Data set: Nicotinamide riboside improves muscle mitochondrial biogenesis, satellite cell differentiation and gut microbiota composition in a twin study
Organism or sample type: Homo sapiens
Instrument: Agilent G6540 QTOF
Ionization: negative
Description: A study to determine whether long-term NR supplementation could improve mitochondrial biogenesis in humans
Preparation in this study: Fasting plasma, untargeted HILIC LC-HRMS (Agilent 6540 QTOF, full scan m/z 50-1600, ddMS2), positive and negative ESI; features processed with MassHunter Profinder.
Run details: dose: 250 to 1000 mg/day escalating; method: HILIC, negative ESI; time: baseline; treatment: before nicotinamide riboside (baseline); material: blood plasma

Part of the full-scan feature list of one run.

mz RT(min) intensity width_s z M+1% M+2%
877.012 0.55 1.2e3 17 - - -
592.998 0.55 1.1e3 10 - - -
801.018 0.55 1.0e3 7 - - -
811.012 0.55 8.7e2 4 - - -
469.000 0.58 1.2e3 4 - - -
630.996 0.58 1.1e3 9 - - -
291.006 0.58 1.1e3 6 - - -
909.016 0.58 9.1e2 12 - - -
246.982 0.58 8.3e2 4 - - -
807.010 0.58 8.2e2 7 - - -
557.187 0.59 9.3e2 3 - - -
486.994 0.60 1.0e3 7 - - -
320.998 0.60 1.0e3 8 - - -
886.998 0.60 8.1e2 10 - - -
827.006 0.62 9.8e2 3 - - -
780.998 0.63 8.9e2 9 - - -
889.004 0.63 8.8e2 9 - - -
242.989 0.63 8.6e2 9 - - -
558.991 0.64 1.2e3 8 - - -
474.995 0.64 1.2e3 54 - - -
588.996 0.64 1.1e3 11 - - -
424.994 0.65 1.3e3 13 - - -
346.994 0.65 1.3e3 26 - - -
414.999 0.65 1.2e3 40 - - -
693.000 0.65 1.2e3 14 - - -
496.994 0.65 1.2e3 12 - - -
510.996 0.65 1.1e3 4 - - -
610.996 0.65 9.5e2 2 - - -
633.000 0.66 1.3e3 36 - - -
322.997 0.66 1.2e3 11 - - -
428.993 0.66 1.2e3 9 - - -
735.008 0.66 1.1e3 13 - - -
799.009 0.66 1.1e3 13 - - -
278.991 0.66 1.1e3 19 - - -
254.992 0.66 1.0e3 11 - - -
733.009 0.66 1.0e3 10 - - -
629.003 0.66 1.0e3 10 - - -
786.995 0.66 9.9e2 4 - - -
743.002 0.66 9.9e2 44 - - -
863.006 0.66 8.8e2 29 - - -
